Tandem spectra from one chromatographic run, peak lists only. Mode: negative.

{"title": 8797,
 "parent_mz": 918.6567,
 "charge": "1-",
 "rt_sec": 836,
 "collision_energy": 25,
 "peak_mz": [102.956,113.976,312.322,800.678],
 "rel": [100,5,6,17]}

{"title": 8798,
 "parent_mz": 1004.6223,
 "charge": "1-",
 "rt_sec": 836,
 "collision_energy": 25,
 "peak_mz": [78.958,260.765,267.969,376.909,631.671,640.841,660.360,898.597,929.503],
 "rel": [13,9,100,10,9,10,20,15,11]}

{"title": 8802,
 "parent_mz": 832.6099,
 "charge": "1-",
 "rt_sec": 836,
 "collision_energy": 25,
 "peak_mz": [131.832,281.249,283.264,310.749,329.248,424.330,537.145,772.615],
 "rel": [10,100,21,12,15,11,11,49]}

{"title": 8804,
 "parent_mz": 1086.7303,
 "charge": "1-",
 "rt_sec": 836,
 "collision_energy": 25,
 "peak_mz": [112.985,174.955,191.831,328.304,328.844,626.338],
 "rel": [100,28,28,24,29,25]}

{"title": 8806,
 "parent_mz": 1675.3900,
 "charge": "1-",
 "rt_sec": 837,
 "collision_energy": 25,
 "peak_mz": [78.958,168.043,799.674,800.677],
 "rel": [11,13,100,95]}

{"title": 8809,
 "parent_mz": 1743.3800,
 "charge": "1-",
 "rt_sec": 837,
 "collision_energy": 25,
 "peak_mz": [78.958,112.985,799.674,800.678],
 "rel": [3,100,21,20]}

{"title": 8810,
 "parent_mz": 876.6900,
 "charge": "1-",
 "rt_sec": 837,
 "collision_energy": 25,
 "peak_mz": [78.958,126.872,168.043,180.896,308.713,361.312,468.930,799.675,876.685],
 "rel": [14,11,24,12,14,14,10,100,22]}

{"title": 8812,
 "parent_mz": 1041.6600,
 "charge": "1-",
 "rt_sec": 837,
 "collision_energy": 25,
 "peak_mz": [109.923,112.984,115.920,130.983,158.978,226.966],
 "rel": [8,9,11,21,100,23]}

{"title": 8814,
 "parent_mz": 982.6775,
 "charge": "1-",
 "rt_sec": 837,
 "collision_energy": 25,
 "peak_mz": [112.985,114.946,166.923,211.868,301.947,320.816,383.914],
 "rel": [100,13,14,16,27,13,12]}

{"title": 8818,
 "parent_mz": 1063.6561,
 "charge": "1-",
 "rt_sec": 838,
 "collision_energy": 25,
 "peak_mz": [112.985,180.973,248.961],
 "rel": [100,10,8]}

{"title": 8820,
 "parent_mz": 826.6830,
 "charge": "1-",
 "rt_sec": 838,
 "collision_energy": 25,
 "peak_mz": [78.958,89.024,101.024,113.024,119.034,143.035,168.043,179.057,243.034,280.265,281.250,301.903,309.281,337.311,337.351,365.343,646.617,664.634,826.688],
 "rel": [13,40,24,13,21,4,25,7,3,6,70,8,9,4,5,25,31,8,100]}

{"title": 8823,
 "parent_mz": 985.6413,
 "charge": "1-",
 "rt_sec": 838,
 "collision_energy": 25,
 "peak_mz": [102.956,112.985,170.944,799.671],
 "rel": [100,11,11,19]}

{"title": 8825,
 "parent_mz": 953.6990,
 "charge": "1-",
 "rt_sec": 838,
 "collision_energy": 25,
 "peak_mz": [112.985,168.833,253.217,279.143,281.251,537.675,566.097,770.374,791.601,825.695],
 "rel": [100,8,10,7,11,8,8,9,7,9]}

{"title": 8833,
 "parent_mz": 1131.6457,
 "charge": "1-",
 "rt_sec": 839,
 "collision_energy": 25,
 "peak_mz": [78.964,112.985,180.973,248.961,316.949,564.022,1056.638],
 "rel": [3,100,20,25,4,4,4]}

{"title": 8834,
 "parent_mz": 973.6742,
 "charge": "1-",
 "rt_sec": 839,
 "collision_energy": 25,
 "peak_mz": [89.023,100.933,101.024,113.024,115.066,115.920,119.034,130.983,158.977,161.044,179.056,187.892,270.805,676.683],
 "rel": [28,6,16,13,5,42,6,26,100,6,9,5,5,5]}

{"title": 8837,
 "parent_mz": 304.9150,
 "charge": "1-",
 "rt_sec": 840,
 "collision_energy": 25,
 "peak_mz": [146.961,174.956,304.915],
 "rel": [15,100,3]}

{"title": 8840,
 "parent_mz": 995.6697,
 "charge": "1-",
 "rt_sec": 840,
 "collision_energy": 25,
 "peak_mz": [112.985,180.973,799.674],
 "rel": [100,11,11]}

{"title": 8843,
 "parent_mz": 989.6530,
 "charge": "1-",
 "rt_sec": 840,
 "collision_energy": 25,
 "peak_mz": [118.966,146.961,174.956],
 "rel": [5,28,100]}

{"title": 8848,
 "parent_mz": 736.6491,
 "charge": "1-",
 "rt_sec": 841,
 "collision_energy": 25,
 "peak_mz": [89.024],
 "rel": [100]}

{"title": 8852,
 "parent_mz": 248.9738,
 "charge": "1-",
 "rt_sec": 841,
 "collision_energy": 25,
 "peak_mz": [112.985,180.913,248.974],
 "rel": [69,2,100]}

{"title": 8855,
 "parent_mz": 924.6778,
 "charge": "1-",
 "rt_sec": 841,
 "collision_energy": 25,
 "peak_mz": [75.002,104.025,112.985,170.108,171.176,223.887,249.992,377.327,823.782],
 "rel": [6,7,100,6,6,6,6,7,10]}

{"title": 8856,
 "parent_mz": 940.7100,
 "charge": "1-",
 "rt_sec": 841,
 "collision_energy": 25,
 "peak_mz": [112.985,144.174,152.810,161.102,186.990,215.062,236.107,279.234,281.248,391.362,393.375,407.258,806.070,880.680],
 "rel": [44,10,10,10,11,15,26,100,76,30,38,11,11,76]}

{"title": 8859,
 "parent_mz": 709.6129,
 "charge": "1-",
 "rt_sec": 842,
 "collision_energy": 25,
 "peak_mz": [120.990,174.053,300.690,411.384],
 "rel": [87,77,83,100]}

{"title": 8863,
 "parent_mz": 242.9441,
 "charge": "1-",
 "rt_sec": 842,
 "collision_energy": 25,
 "peak_mz": [146.961,174.956],
 "rel": [26,100]}

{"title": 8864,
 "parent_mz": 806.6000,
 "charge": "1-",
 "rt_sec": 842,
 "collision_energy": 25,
 "peak_mz": [100.933,115.920,116.927,158.975,160.894,234.248,255.234,281.250,282.252,303.234,409.912,746.569],
 "rel": [14,100,4,78,4,4,5,7,9,8,4,6]}

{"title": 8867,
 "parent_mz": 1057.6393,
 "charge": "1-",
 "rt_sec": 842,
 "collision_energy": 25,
 "peak_mz": [146.961,153.176,174.956,242.944,281.250,590.328,673.258],
 "rel": [8,3,100,14,12,3,4]}

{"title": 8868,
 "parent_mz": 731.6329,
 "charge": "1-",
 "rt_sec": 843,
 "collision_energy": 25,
 "peak_mz": [82.953,84.008,96.082,127.154,193.178,255.234,281.250,485.474,646.618],
 "rel": [18,100,12,15,14,21,17,15,25]}

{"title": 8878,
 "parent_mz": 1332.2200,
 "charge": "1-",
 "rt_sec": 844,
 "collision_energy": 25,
 "peak_mz": [102.022,183.813,228.847,502.489,856.786],
 "rel": [73,80,80,100,79]}

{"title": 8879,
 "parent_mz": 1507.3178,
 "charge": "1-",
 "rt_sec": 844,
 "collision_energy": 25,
 "peak_mz": [78.958,140.387,265.229,356.780,620.641,628.347,630.366,799.673,1452.427],
 "rel": [8,7,7,7,8,8,9,100,8]}

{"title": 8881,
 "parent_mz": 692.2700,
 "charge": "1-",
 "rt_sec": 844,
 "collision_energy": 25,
 "peak_mz": [237.223,263.239,347.332,364.362,365.343,390.376,406.372,616.607,646.617],
 "rel": [5,6,3,4,5,20,3,6,100]}

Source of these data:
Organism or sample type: Homo sapiens
MS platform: ABI Sciex 6600 TripleTOF
Genotype: wild type
Material: Cultured cells
Strain: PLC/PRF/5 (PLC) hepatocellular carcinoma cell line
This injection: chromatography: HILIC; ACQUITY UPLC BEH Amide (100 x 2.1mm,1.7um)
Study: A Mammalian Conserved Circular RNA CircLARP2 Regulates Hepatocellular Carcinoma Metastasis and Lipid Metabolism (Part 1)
